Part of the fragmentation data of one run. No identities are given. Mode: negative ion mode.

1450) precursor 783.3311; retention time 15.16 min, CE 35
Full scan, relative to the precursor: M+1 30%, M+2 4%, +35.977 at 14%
M/Z Abund
384.2537 287
394.3611 384
410.1434 412
526.4894 584
593.5285 208
619.3365 5244
634.3967 573
636.3180 871
654.4769 4602
679.1506 320
747.1823 1247
748.3902 5102
765.3419 9999

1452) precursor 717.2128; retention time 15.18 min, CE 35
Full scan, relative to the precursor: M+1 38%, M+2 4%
M/Z Abund
215.0589 739
292.2648 4836
299.2507 1229
331.1041 276
343.1242 6332
361.0314 315
379.1523 1382
460.3069 338
472.0764 1109
481.3401 266
490.2299 5942
524.3001 1255
525.2341 581
555.0916 333
581.1602 291
604.2143 280
619.3212 9999
626.4900 471
634.9678 332
656.7979 263
670.8671 381
672.7912 386
677.4894 406
678.4782 903
679.4556 247
680.6224 412
698.4881 992
699.5162 418

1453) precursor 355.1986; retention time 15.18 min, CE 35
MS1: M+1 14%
M/Z Abund
127.0220 1192
127.9698 272
144.9742 1429
209.1351 705
242.1359 359
251.0997 205
293.2139 219
311.2021 550
337.1904 9999

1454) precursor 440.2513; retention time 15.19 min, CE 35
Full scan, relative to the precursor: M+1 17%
M/Z Abund
184.1544 594
210.1490 3464
211.0888 1770
228.0869 3532
273.1971 268
307.3372 1139
325.2231 9999
328.1732 386
355.1621 862
356.0978 203
372.1108 839
382.1799 253
396.0487 392
396.6847 265
402.0940 258
404.1778 757
422.2508 8466

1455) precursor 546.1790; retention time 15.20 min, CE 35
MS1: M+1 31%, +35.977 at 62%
M/Z Abund
355.1393 269
397.1924 478
400.3044 835
413.3137 404
466.3035 243
500.1564 346
508.1169 222
510.2032 1726
511.1501 2043
528.2385 9999

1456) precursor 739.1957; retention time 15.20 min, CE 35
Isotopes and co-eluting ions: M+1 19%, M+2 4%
M/Z Abund
279.1647 626
482.2507 1062
490.1455 450
546.6602 343
547.4511 292
610.3456 1390
641.3485 9999
654.6686 201
670.9349 204
692.8790 455
702.3979 743
703.3361 418
720.5483 334
721.4461 411

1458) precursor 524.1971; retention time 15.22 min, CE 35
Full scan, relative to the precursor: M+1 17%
M/Z Abund
378.2204 341
391.2826 828
392.3536 233
409.2512 577
488.2330 901
489.2523 759
506.2600 9999
507.3431 345

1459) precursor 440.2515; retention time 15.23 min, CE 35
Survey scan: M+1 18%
M/Z Abund
184.0940 765
187.8375 211
210.1241 3213
211.1470 1483
212.9353 215
228.1550 3095
259.8933 442
292.3398 328
307.3261 2009
325.2477 9574
326.9578 569
328.2291 353
350.0359 603
355.4114 698
371.9452 1376
382.1478 571
393.8857 377
395.8654 530
402.1442 461
404.0103 281
422.2971 9999
423.1441 323

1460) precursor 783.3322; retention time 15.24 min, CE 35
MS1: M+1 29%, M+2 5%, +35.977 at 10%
M/Z Abund
384.2881 430
394.3672 730
398.2693 286
526.2010 313
581.3000 206
618.6529 226
619.4493 5527
634.5295 407
636.2488 978
637.4024 524
654.3185 6747
679.1306 226
685.3377 233
692.8203 359
714.3454 256
725.2656 203
730.3049 489
735.1329 207
737.0102 282
745.0651 280
747.1413 1052
748.3447 9604
753.4786 463
765.3109 9999
766.3011 289

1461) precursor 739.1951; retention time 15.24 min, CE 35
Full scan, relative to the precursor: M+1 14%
M/Z Abund
279.0354 475
482.3474 1125
490.1924 402
547.4085 289
592.0456 236
610.3397 1150
641.2969 9999
649.1506 316
676.5591 230
702.6347 663
703.4672 262
717.6407 237
721.0461 733

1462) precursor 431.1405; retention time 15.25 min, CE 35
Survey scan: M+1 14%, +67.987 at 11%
M/Z Abund
128.1294 322
146.9612 298
161.0008 9999
179.0419 1964
191.1393 413
203.0064 579
259.1073 530
288.7261 438
310.8109 465
312.7970 829
314.9844 1391
318.8643 6733
327.1304 1026
333.0335 2075
340.3505 1853
341.1674 3908
347.1018 491
355.2277 1119
356.2370 350
362.9466 1235
369.3816 389
370.1956 339
373.3511 615
384.8537 972
394.9901 1802
411.0537 389
413.2569 1966
413.9677 1653

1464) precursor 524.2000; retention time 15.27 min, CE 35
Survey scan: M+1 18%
M/Z Abund
378.2182 244
391.2563 1013
392.3320 232
409.2921 424
488.2501 693
489.2264 793
506.2496 9999
507.3435 231

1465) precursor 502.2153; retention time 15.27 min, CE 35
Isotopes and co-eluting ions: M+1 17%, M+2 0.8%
M/Z Abund
369.2706 577
370.3326 1003
413.0276 202
466.5052 339
467.2661 1045
468.3159 1103
484.2470 2810
485.2783 9999

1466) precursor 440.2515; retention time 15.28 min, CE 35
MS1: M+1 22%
M/Z Abund
184.1542 577
210.1469 2837
211.1684 2320
228.2018 2981
307.2407 1338
325.3113 9252
327.9277 1160
329.0569 298
337.2461 436
342.0345 294
350.0255 421
355.3794 1131
372.0947 724
379.2176 492
396.3322 723
404.0393 255
422.3624 9999
423.3203 252

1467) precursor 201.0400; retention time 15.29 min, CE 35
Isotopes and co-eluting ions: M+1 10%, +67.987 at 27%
M/Z Abund
88.8896 9999

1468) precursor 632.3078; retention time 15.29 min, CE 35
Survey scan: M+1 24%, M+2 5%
M/Z Abund
291.2888 201
517.3204 277
521.0197 215
542.9132 276
564.8422 232
587.0467 544
588.4212 260
597.3540 9296
598.4540 9613
614.3832 9999
615.4012 8227

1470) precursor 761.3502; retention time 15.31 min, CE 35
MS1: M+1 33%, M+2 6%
M/Z Abund
597.3590 2391
614.4565 1061
615.3155 295
632.3351 900
641.3074 333
646.4768 403
663.2300 430
725.2675 1077
726.4883 3147
743.3671 9999
744.4050 522

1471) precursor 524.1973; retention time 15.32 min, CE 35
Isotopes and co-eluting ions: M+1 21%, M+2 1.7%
M/Z Abund
378.2733 269
391.2124 956
392.2814 272
409.2892 428
488.2943 846
489.3309 1001
506.2651 9999
507.2276 364

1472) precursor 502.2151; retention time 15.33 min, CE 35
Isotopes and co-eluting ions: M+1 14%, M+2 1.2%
M/Z Abund
369.2375 625
370.2861 1077
450.1181 217
466.3124 563
467.2556 1671
468.3128 1227
484.2835 7421
485.2632 9999

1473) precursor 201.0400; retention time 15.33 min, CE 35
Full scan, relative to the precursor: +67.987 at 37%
M/Z Abund
70.9979 435
127.0259 5922
128.8660 5087
157.0065 5956
165.1251 1406
171.9188 700
183.0220 9999

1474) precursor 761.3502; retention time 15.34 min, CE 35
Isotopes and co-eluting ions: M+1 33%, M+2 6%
M/Z Abund
597.3284 1251
598.3597 1891
603.2415 267
614.4348 282
615.2889 672
616.4325 411
632.2801 438
633.2919 345
646.3867 362
647.3637 260
664.0292 330
672.3284 271
725.7541 212
726.3918 2213
727.3521 1853
743.3503 5058
744.3644 9999
745.3610 459

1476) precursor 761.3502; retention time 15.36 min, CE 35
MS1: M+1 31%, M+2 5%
M/Z Abund
597.4539 2700
614.3386 879
615.6029 222
632.4316 659
641.4418 326
646.5759 427
663.3155 393
725.2950 669
726.4156 3330
743.3913 9999
744.3162 764

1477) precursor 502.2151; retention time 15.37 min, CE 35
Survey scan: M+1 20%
M/Z Abund
369.2943 541
370.3386 940
450.0851 243
466.6760 862
467.3169 1081
468.3463 1356
484.3344 4084
485.3722 9999

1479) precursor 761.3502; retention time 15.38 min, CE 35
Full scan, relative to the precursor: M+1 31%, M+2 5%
M/Z Abund
597.3538 1457
598.4170 2074
600.4750 252
614.2255 533
615.4144 1157
632.3005 691
633.4776 513
646.4583 247
647.6081 292
725.5132 238
726.4825 2710
727.4836 1944
743.4030 6835
744.3959 9999
745.4575 314

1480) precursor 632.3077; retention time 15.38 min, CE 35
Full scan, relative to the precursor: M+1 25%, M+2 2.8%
M/Z Abund
290.3112 332
291.1657 273
520.8763 207
543.1631 299
587.2429 439
597.4832 7157
598.4407 9999
614.3906 4936
615.3427 9120
616.3851 316

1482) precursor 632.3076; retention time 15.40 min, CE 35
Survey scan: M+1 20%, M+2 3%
M/Z Abund
290.1632 448
586.2722 204
595.9338 207
597.4388 9999
614.3525 8041

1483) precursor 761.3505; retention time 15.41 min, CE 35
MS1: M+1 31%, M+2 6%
M/Z Abund
597.4531 1825
602.1788 249
614.3976 956
615.4984 275
632.3704 784
641.2257 231
646.4282 511
663.2073 300
725.4355 954
726.3768 2885
743.3663 9999
744.4025 643

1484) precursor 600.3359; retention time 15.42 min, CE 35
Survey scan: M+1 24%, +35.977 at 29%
M/Z Abund
197.1878 1012
224.0619 1043
241.1251 9999
243.1702 4589
244.1763 1090
259.1507 500
340.3408 4477
382.6608 504
452.1412 481
453.3898 2043
463.8853 403
468.8689 434
470.9048 607
471.7192 527
484.3416 520
488.0424 766
502.3552 7328
509.9816 1243
537.7317 413
538.4692 671
554.8864 402
556.3509 933
562.0392 919
563.7344 1327
564.5675 715
581.7415 1628
582.4263 3122
583.4853 6093

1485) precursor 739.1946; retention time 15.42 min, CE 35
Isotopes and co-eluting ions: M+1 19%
M/Z Abund
278.9771 528
343.2076 307
482.3347 539
490.1688 313
547.1882 219
610.2585 1202
611.0392 346
619.2618 414
641.2615 9999
671.1922 206
693.4484 210
702.4224 992
703.3521 763
721.2278 388

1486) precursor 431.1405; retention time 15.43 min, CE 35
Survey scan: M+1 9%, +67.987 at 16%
M/Z Abund
161.0672 9999
178.9894 3589
190.9870 625
203.1349 294
229.0960 346
262.9233 845
302.8027 310
311.2499 275
314.9842 604
318.8955 3069
323.1459 269
327.0340 497
332.9864 2253
340.3887 843
341.1296 4668
357.0399 347
362.7984 566
369.3413 328
370.9610 391
372.9298 688
384.8311 435
385.4510 632
387.1731 671
388.3118 641
390.8882 409
410.9324 319
412.2840 269
413.1563 1806

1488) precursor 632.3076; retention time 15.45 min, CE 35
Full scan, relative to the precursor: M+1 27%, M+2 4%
M/Z Abund
290.1938 389
588.2759 358
596.3441 259
597.3651 9999
614.3904 8871
615.4161 244

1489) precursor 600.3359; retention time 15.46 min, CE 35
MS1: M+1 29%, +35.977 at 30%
M/Z Abund
197.2038 1070
224.1140 379
241.1757 9999
242.1745 308
243.1687 3657
244.2309 542
259.3018 436
339.3691 529
340.3303 4060
358.2051 765
453.3549 1176
468.9653 446
471.1151 945
484.0789 702
502.2841 6293
509.8344 507
531.9197 416
538.4536 502
541.8392 385
553.9863 636
556.3397 463
562.0588 508
564.0805 1361
564.6815 341
565.4564 818
581.2369 2184
582.3301 4689
583.4346 6386

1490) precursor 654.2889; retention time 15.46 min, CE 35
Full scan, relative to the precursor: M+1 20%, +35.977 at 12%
M/Z Abund
281.1791 390
594.5680 277
608.1364 349
618.3552 743
619.4011 4028
636.3666 9999

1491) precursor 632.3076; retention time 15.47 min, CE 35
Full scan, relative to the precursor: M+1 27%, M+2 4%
M/Z Abund
521.9373 208
543.1698 207
564.6618 271
574.9921 219
587.1450 471
589.7364 201
597.3509 5419
598.4490 9999
614.4121 5600
615.3431 8583
616.4980 354

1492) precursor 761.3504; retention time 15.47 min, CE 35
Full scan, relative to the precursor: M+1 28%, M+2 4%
M/Z Abund
597.3998 957
598.3311 1969
600.5247 297
614.3923 551
615.2763 740
632.5182 608
633.4424 871
642.4598 218
647.4467 207
664.2762 415
672.5885 405
715.7901 401
725.7632 486
726.4836 2435
727.3572 2424
742.7746 261
743.3785 6103
744.4720 9999
745.4387 750

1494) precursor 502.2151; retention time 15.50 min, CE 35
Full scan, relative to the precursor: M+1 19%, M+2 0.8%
M/Z Abund
369.2482 1122
466.2318 650
467.2497 959
484.2563 9999

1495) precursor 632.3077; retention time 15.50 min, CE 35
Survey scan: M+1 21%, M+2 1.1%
M/Z Abund
290.1149 366
517.3666 296
572.2784 230
586.1358 214
588.4825 227
596.0976 344
597.4366 9999
614.4367 8603

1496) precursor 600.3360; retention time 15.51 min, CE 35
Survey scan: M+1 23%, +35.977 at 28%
M/Z Abund
197.0893 353
223.9999 363
241.1271 9999
243.2854 3896
244.2843 270
340.3007 3991
358.2538 519
452.3159 279
453.3746 1703
463.3757 252
469.1559 774
484.1519 709
487.9920 368
502.2791 5190
510.1073 585
511.1461 430
531.7237 807
532.9227 310
542.1533 478
553.7950 244
555.3267 855
556.5182 582
562.0170 761
564.1050 790
565.1840 513
581.4651 1725
582.4460 3784
583.4340 3325

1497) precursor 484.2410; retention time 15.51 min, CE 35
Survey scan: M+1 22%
M/Z Abund
146.0367 214
223.0063 203
227.1060 394
238.1781 630
293.3531 359
294.2283 509
309.1031 434
337.2199 1656
351.0083 219
352.2567 1147
355.3061 9999
369.3146 5854
370.2351 268
416.0903 449
437.9499 285
440.2979 586
448.1766 297
449.2466 1737
466.2577 2368
467.3675 4055

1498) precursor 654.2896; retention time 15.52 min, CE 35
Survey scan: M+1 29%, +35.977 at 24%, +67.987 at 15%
M/Z Abund
281.1157 499
539.2783 237
555.8345 298
594.2797 321
618.4684 801
619.3726 4045
636.3171 9999

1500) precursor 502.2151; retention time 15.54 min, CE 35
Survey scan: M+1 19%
M/Z Abund
369.3294 1260
466.3612 820
467.3622 942
484.2393 9999

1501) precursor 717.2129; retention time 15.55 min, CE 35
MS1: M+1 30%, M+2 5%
M/Z Abund
274.0862 294
292.2745 4055
299.3633 1083
307.2577 260
325.2175 547
331.1294 278
343.2200 4235
361.1550 534
379.2990 1990
472.1443 882
490.2290 5444
524.3444 807
563.1744 204
565.0056 212
601.5088 304
619.3112 9999
626.1779 362
628.5982 337
648.9213 380
671.0148 244
672.6255 1094
673.5339 488
677.5507 214
678.7886 224
698.3706 931
699.2523 256
708.5925 688

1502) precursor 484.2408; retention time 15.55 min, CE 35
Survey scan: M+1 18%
M/Z Abund
145.9786 210
227.1793 449
238.1507 243
293.2230 692
294.2711 871
309.2477 404
337.2879 995
352.2821 1069
355.3539 9999
369.3530 5654
426.0844 201
437.9786 514
448.1159 386
449.3409 1249
466.2925 1769
467.2940 2339

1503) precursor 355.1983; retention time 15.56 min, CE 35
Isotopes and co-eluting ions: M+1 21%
M/Z Abund
127.0068 1559
128.0574 227
144.9512 1256
209.1144 676
242.2172 332
311.2920 613
337.2114 9999

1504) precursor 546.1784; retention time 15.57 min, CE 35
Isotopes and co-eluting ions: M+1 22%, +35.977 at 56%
M/Z Abund
397.2280 234
400.1664 577
413.1564 285
431.3082 379
500.0812 271
502.3396 200
507.3115 249
508.3621 276
510.1961 1693
511.2438 1764
528.2668 9999
529.3610 226

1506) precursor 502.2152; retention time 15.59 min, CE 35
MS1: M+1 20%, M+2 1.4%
M/Z Abund
369.2587 1256
466.2706 816
467.2623 1157
484.2343 9999

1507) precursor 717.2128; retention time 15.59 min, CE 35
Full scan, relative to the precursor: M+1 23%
M/Z Abund
215.1096 387
292.2657 7031
299.1722 1026
324.9995 393
330.9641 317
343.1450 9052
361.0670 887
379.3000 2152
472.1622 1188
489.5089 292
490.1744 5537
524.3984 1538
525.4402 443
543.3443 444
569.4504 329
587.2454 388
588.8378 383
619.2422 9999
656.8439 362
671.9528 350
672.6401 850
673.6163 474
678.1938 688
680.2512 712
681.1027 367
686.5363 581
698.4312 2154
699.3280 1300

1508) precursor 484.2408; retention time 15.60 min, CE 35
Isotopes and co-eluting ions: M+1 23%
M/Z Abund
227.1037 431
238.0811 302
294.2375 674
309.2831 449
337.1589 1466
352.1590 744
355.2356 9999
369.2090 4624
415.9240 283
440.2383 271
448.0462 310
449.1956 1140
466.2517 1732
467.2981 2927

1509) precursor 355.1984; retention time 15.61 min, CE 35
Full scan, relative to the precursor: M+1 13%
M/Z Abund
126.9942 1410
128.0582 239
145.0493 1477
209.1608 730
242.2641 221
251.0237 227
311.3134 601
337.2133 9999

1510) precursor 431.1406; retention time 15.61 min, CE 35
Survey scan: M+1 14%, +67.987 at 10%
M/Z Abund
143.1311 746
160.9643 9999
178.9458 3589
261.1354 553
262.7858 267
280.7901 545
291.0311 205
303.1080 270
318.9191 2052
326.8634 249
332.9310 1338
341.1752 3628
355.2593 631
363.1331 2102
372.3167 1351
384.8952 1091
386.8122 539
387.8072 211
391.4089 408
395.1496 2440
410.7983 432
412.2695 360
413.1511 869
414.1985 494

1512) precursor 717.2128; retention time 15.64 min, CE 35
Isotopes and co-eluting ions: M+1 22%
M/Z Abund
215.1079 445
274.0466 307
292.1571 4714
299.3439 650
325.1396 551
343.1248 4074
361.0346 1099
379.2243 1467
455.1619 492
472.1793 947
490.2252 5610
524.2997 765
536.5994 292
575.2932 233
601.1906 232
604.9945 246
619.3248 9999
626.0110 618
626.9608 459
628.5700 423
648.9449 263
670.3569 310
672.5403 1927
681.2856 649
698.2888 1589
699.5035 1122
700.2600 266
708.4279 470

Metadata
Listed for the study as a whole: food metagenome, blank sample
MS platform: LTQ-FT (Thermo Fisher Scientific)
Sample: organism: food metagenome; food: Cheeses (processed)
Data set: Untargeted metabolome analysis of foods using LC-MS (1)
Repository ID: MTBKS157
